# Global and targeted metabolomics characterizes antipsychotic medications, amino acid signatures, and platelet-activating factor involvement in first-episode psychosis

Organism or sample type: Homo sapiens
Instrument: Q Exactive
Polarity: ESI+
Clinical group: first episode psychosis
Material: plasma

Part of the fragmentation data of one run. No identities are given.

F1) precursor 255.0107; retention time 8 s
56.965 100
250.006 29
231.994 29
55.935 5
128.041 4
73.991 4
57.070 4
216.223 3
74.975 3

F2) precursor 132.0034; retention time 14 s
55.935 100
97.008 98
90.948 78
108.958 65
122.019 54
72.937 36
99.003 28
71.929 27
125.961 22
113.963 19
86.096 19
88.021 16
62.929 15
107.951 13
56.965 12
78.997 8
90.903 7
53.002 6
72.998 3

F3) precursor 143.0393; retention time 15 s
55.935 100
72.937 85
56.965 41
90.948 38
56.943 33
84.960 31
113.964 29
131.974 24
97.008 24
120.023 14
57.935 10
108.958 10
102.970 7
51.023 7
53.039 5
60.045 4
95.049 3
118.963 3
120.981 3

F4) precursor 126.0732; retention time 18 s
56.965 100
84.960 58
102.970 20
120.981 12
71.952 11
93.037 5

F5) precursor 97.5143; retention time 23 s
55.935 100
56.965 94
72.937 79
90.947 38
56.943 6
56.050 5
54.990 4

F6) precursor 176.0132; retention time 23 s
56.965 100
57.070 64
55.935 25
97.008 16
53.003 13
125.002 10
73.991 6
50.015 5
51.023 5
72.937 3

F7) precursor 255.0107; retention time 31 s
56.965 100
231.996 36
250.005 33
73.991 7
55.935 4
225.215 4
88.117 4
51.023 3
52.911 3
57.070 3

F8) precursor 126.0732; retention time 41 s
56.965 100
84.960 63
102.970 17
71.952 12
120.981 12
93.037 6

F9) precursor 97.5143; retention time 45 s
55.935 100
56.965 79
72.937 49
90.948 27
56.943 6
62.081 4
53.939 3

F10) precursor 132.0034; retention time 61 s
97.008 100
90.948 94
55.935 92
72.937 80
122.019 62
108.958 44
99.003 41
71.929 29
113.964 25
125.961 24
62.929 21
86.097 19
90.903 19
56.965 17
88.022 17
78.997 8
107.951 7
72.998 6
55.055 4
83.991 4
90.081 4
62.094 3

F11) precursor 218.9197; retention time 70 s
82.945 100
90.977 24
159.050 11
177.062 3

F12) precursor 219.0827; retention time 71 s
82.945 100
90.977 30
219.083 30
159.051 10
201.901 3

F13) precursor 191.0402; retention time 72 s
191.040 100
173.030 16
122.925 6
62.982 5
150.188 4
133.006 3
86.959 3
156.125 3

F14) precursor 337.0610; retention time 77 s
337.062 100
132.003 14
204.024 9
62.982 6
279.056 6
175.046 3
203.076 3
146.019 3
138.053 3
116.966 3
164.029 3
261.047 2
70.066 2
102.934 2
123.873 1

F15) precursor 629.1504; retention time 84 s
337.062 100
315.080 16
629.154 13
338.064 7
132.003 4
62.982 3

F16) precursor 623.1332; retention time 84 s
56.965 100
331.045 51
623.133 11
287.055 6
72.960 5
349.053 4
332.049 4
128.002 4
305.067 4

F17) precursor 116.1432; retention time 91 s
70.065 100
116.144 17
56.965 4
55.055 4
53.002 4
88.075 4
93.037 3
57.070 3
72.044 3

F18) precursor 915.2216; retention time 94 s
623.136 100
225.056 11
243.064 11
624.144 9
331.044 9
269.046 8
91.925 8
664.762 7
908.498 7
709.313 6
205.172 6
199.075 5

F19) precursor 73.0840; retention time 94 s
55.055 100
57.058 30
56.050 21
56.058 8
53.039 5

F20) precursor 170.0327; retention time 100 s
70.040 100
55.029 69
126.030 35
69.009 32
141.041 32
96.019 29

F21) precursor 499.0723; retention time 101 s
56.965 100
331.045 56
287.053 15
243.065 6
412.143 5
91.922 4

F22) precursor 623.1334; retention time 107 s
56.965 100
331.044 46
623.133 11
287.057 6
72.960 4
497.314 3

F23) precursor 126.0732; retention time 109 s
56.965 100
84.960 55
102.970 17
120.981 13
93.037 12
71.952 9

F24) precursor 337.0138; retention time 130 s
116.966 100
63.943 64
311.035 29
215.087 25
141.998 19
197.076 14
267.046 12
80.945 10
293.026 10
117.966 8
337.015 8
70.065 7
195.025 6
312.036 4
115.970 4
156.014 3
58.065 3
139.982 3
131.953 3

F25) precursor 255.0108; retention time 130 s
56.965 100
231.995 41
250.006 35
51.023 9
230.993 9
74.976 6
255.009 5
213.985 5
95.049 4
57.070 4
73.991 4
50.015 4
97.008 3
53.039 3
232.993 3
141.001 3
92.002 3

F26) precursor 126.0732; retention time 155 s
56.965 100
84.960 67
102.970 20
93.037 13
120.981 12
71.952 11

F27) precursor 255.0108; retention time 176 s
56.965 100
250.006 37
231.995 37
51.023 8
255.010 6
95.049 5
73.991 5
74.975 5
50.015 4
55.935 4
92.986 3
57.070 3
213.985 3

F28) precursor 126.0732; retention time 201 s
56.965 100
84.960 68
102.970 23
93.037 15
120.981 11
71.952 10

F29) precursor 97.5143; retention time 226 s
56.965 100
55.935 81
72.937 53
90.948 24
56.943 4
52.074 4
64.913 3

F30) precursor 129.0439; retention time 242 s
97.008 100
55.935 45
60.958 19
55.055 9
88.952 8
120.024 6
53.003 6
78.997 5
56.965 5
121.123 5
84.069 4
118.927 4
112.028 4
124.948 4
57.070 4

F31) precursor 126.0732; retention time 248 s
56.965 100
84.960 63
102.970 24
93.037 18
120.981 12
71.952 10

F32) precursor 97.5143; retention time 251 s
56.965 100
55.935 47
72.937 35
90.948 14

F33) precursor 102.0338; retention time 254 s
56.965 100
97.008 32
58.065 4
74.096 3

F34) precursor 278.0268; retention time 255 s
56.965 100
250.005 52
231.995 43
236.071 21
255.011 11
273.022 10
237.074 4
149.023 3

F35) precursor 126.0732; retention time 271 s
56.965 100
84.960 65
93.037 21
102.970 19
71.952 11
120.981 11

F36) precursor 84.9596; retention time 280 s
56.965 100
84.959 20
53.003 6
71.952 5

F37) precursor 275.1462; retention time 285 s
275.146 100
56.965 10
266.602 7
96.662 6
65.696 6
131.066 6
55.417 6
75.195 5
58.384 5

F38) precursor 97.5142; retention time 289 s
56.965 100
55.935 32
72.937 29
90.948 10

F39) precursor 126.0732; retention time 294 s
56.965 100
84.960 69
93.037 31
102.970 22
120.981 13
71.952 11
75.026 5
79.021 4

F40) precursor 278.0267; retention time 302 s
56.965 100
250.006 41
231.996 31
236.072 8
180.879 6

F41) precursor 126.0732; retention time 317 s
56.965 100
84.960 64
93.037 37
102.970 21
71.952 11
120.981 10
75.026 6
79.021 4
94.036 4

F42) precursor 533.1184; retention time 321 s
465.131 100
533.119 26
62.982 14
91.922 13
466.133 10
448.966 7
498.773 6
91.927 6
81.029 6
198.893 6
62.941 6

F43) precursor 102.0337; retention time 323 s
56.965 100
97.008 16
84.282 3
86.244 3

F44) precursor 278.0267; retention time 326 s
56.965 100
231.995 35
250.005 35
236.072 7
78.014 6
91.912 5
92.936 5
64.057 4

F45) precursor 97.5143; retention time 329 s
56.965 100
55.935 29
72.937 22
90.948 9

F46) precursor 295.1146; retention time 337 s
295.116 100
130.159 39
91.922 11
56.965 7
105.127 7
207.194 7
280.133 7

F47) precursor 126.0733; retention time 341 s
56.965 100
84.960 73
93.037 39
102.970 21
71.952 11
120.981 10
75.026 6
79.021 4

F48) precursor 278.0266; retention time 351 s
56.965 100
250.006 34
231.994 26
255.011 6
236.069 5
256.299 5
73.991 4
231.216 4
250.880 4
55.934 3

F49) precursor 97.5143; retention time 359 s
56.965 100
55.935 16
72.937 14
90.948 6

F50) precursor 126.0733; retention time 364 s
56.965 100
84.960 70
93.037 55
102.970 19
120.981 11
71.952 10
75.026 7
79.021 7

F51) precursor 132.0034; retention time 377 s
97.007 100
56.965 64
122.019 50
72.937 49
99.003 43
55.935 41
90.948 23
86.097 13
53.003 13
91.925 10
90.903 8
62.929 7

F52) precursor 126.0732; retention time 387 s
56.965 100
84.960 76
93.037 67
102.970 20
71.952 10
79.021 9
120.981 9
75.026 8

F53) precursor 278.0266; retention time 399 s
56.965 100
250.006 45
231.995 33
73.991 7
255.010 7
250.954 4
172.114 4
232.230 3
127.887 3
55.046 3

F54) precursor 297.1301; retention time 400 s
56.965 100
297.131 51
84.959 29
120.981 25
102.970 18
123.042 6
231.996 4
183.063 4
71.952 3

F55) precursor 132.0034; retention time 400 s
97.008 100
56.965 89
122.019 69
99.003 57
72.937 51
55.935 46
90.948 36
86.096 14
93.037 14
113.917 10
66.947 7

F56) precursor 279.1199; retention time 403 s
56.965 100
279.120 64
250.006 28
231.995 27
255.013 6

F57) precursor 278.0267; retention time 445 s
56.965 100
250.005 43
231.995 35
167.146 6

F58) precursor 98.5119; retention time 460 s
56.965 100
55.935 18
72.937 13
90.948 10

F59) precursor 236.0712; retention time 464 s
56.965 100
91.924 31
231.995 31
196.169 11
104.885 7

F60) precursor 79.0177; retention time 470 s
56.965 100
53.003 45
63.998 25
79.021 18
61.011 5
55.935 4

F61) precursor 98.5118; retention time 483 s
56.965 100
55.935 13
72.937 9
90.948 7
78.905 6
63.094 6

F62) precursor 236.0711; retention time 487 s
56.965 100
231.994 31
91.921 10
91.926 10
73.991 10
55.935 9
236.069 5
63.930 4

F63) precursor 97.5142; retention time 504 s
56.965 100
55.935 24
72.937 13
90.948 10
